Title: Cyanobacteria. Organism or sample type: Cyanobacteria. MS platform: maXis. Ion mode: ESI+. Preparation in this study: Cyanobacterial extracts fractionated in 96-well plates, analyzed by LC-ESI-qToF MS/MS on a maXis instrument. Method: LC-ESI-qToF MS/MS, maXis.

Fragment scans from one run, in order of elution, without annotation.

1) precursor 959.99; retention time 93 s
158.02 = 756; 434.02 = 825
447.57 = 739; 671.82 = 602
704.64 = 602; 940.95 = 721
958.00 = 498; 959.96 = 10000

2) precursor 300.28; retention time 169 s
46.62 = 990; 57.62 = 688
122.06 = 772; 139.04 = 705
140.14 = 1729; 145.02 = 889
171.03 = 705; 187.54 = 1091
210.15 = 772; 211.06 = 755
217.13 = 721; 221.07 = 721
222.09 = 721; 227.47 = 856
233.08 = 789; 235.17 = 973
240.14 = 705; 240.99 = 1410
243.71 = 755; 247.61 = 822
257.98 = 772; 261.05 = 772
261.18 = 739; 263.73 = 939
285.22 = 721; 298.34 = 755
300.28 = 10000; 300.66 = 889

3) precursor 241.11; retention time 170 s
118.99 = 310; 121.11 = 328
127.03 = 465; 145.10 = 501
154.09 = 304; 155.00 = 334
162.97 = 1146; 179.07 = 304
179.14 = 304; 180.98 = 1002
195.09 = 304; 196.57 = 346
197.98 = 316; 198.32 = 394
204.92 = 328; 205.12 = 304
206.58 = 298; 207.08 = 298
211.02 = 346; 217.06 = 352
219.27 = 340; 220.07 = 304
225.09 = 334; 225.13 = 358
238.89 = 394; 239.05 = 322
241.10 = 10000; 241.20 = 358

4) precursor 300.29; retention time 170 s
85.17 = 714; 95.03 = 663
134.95 = 588; 140.14 = 1152
159.08 = 663; 162.98 = 826
179.00 = 739; 181.02 = 563
184.10 = 588; 193.08 = 676
203.85 = 613; 209.15 = 563
210.15 = 601; 219.12 = 576
220.35 = 663; 221.08 = 939
221.11 = 551; 222.09 = 563
223.53 = 676; 225.12 = 764
237.02 = 601; 237.08 = 739
240.10 = 588; 240.99 = 1139
263.73 = 676; 298.11 = 626
298.17 = 714; 300.28 = 10000

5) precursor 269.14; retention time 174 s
101.00 = 2554; 104.96 = 923
109.10 = 1041; 141.02 = 1238
147.12 = 1002; 173.13 = 845
174.06 = 884; 183.07 = 1002
189.16 = 1041; 193.03 = 2338
204.12 = 864; 206.62 = 1218
211.05 = 1041; 212.05 = 884
212.07 = 884; 212.99 = 864
213.04 = 1473; 223.09 = 982
231.02 = 1199; 231.13 = 1277
235.03 = 1002; 238.09 = 982
251.17 = 1100; 251.20 = 1670
252.04 = 904; 254.30 = 904
267.12 = 10000; 269.14 = 8525

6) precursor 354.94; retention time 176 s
78.98 = 971; 109.83 = 869
169.06 = 767; 198.68 = 818
208.85 = 818; 219.79 = 1022
222.06 = 818; 248.98 = 818
252.99 = 903; 257.09 = 937
274.01 = 852; 274.15 = 784
274.99 = 1005; 288.92 = 801
295.94 = 852; 312.11 = 971
319.17 = 801; 326.91 = 801
331.10 = 971; 337.90 = 2827
339.90 = 2590; 340.90 = 971
341.90 = 1636; 352.93 = 4839
353.18 = 784; 354.93 = 10000
354.96 = 1567; 355.18 = 920

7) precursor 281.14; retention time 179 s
63.36 = 403; 72.33 = 419
101.01 = 419; 111.04 = 403
133.96 = 411; 158.91 = 427
161.10 = 475; 164.98 = 419
180.07 = 395; 183.13 = 403
203.11 = 411; 212.13 = 427
214.08 = 443; 214.34 = 427
221.08 = 540; 223.09 = 620
224.24 = 435; 226.51 = 500
233.60 = 435; 239.09 = 556
245.57 = 395; 251.61 = 403
252.58 = 411; 263.12 = 395
279.12 = 411; 279.15 = 1580
279.19 = 1571; 281.14 = 10000

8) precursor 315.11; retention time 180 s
115.05 = 689; 127.04 = 661
143.04 = 731; 147.04 = 619
149.06 = 619; 153.11 = 858
155.00 = 773; 161.13 = 675
163.01 = 675; 164.97 = 647
181.95 = 830; 184.07 = 745
212.09 = 900; 221.08 = 1125
226.11 = 647; 239.13 = 703
251.06 = 661; 268.93 = 647
270.88 = 647; 277.09 = 647
281.18 = 745; 295.29 = 759
304.74 = 703; 313.11 = 773
315.10 = 10000; 315.16 = 1337
315.22 = 2629; 315.25 = 900

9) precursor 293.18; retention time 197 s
125.10 = 706; 141.07 = 642
147.98 = 591; 150.89 = 629
166.07 = 642; 171.72 = 693
186.06 = 642; 187.15 = 591
193.05 = 603; 207.14 = 1181
213.08 = 655; 213.17 = 783
214.12 = 591; 229.11 = 745
235.17 = 757; 235.57 = 668
237.55 = 681; 238.09 = 732
241.09 = 745; 248.10 = 719
268.06 = 681; 279.56 = 629
291.16 = 2490; 291.19 = 847
291.24 = 603; 293.13 = 655
293.17 = 10000; 293.25 = 809

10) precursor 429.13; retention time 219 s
143.90 = 687; 149.02 = 3337
150.03 = 999; 173.08 = 687
193.05 = 2949; 193.34 = 842
219.01 = 764; 225.06 = 780
237.08 = 1279; 238.08 = 687
267.09 = 749; 284.08 = 764
297.05 = 1092; 303.63 = 811
306.13 = 764; 318.40 = 1030
334.17 = 827; 341.06 = 1716
341.10 = 764; 343.08 = 733
362.89 = 733; 370.14 = 749
385.09 = 4150; 385.88 = 702
386.09 = 2825; 387.10 = 733
427.24 = 702; 429.12 = 10000

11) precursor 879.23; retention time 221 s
127.17 = 444; 158.79 = 570
205.13 = 464; 223.49 = 493
277.93 = 425; 293.21 = 377
311.85 = 386; 352.20 = 454
357.20 = 406; 432.13 = 386
434.00 = 415; 451.10 = 10000
452.11 = 1981; 453.11 = 908
453.16 = 1594; 454.11 = 493
454.24 = 415; 455.16 = 348
465.21 = 415; 468.16 = 357
479.15 = 435; 490.23 = 512
555.99 = 473; 558.85 = 425
614.49 = 473; 628.49 = 454
664.33 = 386; 679.75 = 493

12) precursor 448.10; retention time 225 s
149.02 = 1456; 168.50 = 1285
175.87 = 1028; 186.02 = 1242
190.01 = 3254; 190.51 = 1242
193.05 = 2034; 196.13 = 1113
199.01 = 1135; 212.02 = 1071
212.52 = 1049; 317.04 = 1028
341.06 = 1328; 375.21 = 1071
385.09 = 2827; 386.09 = 2891
400.14 = 1157; 413.08 = 1071
413.57 = 1199; 426.09 = 1199
426.59 = 1092; 429.12 = 4712
430.11 = 1542; 431.12 = 1414
435.09 = 1584; 441.04 = 1113
443.85 = 1049; 448.09 = 10000
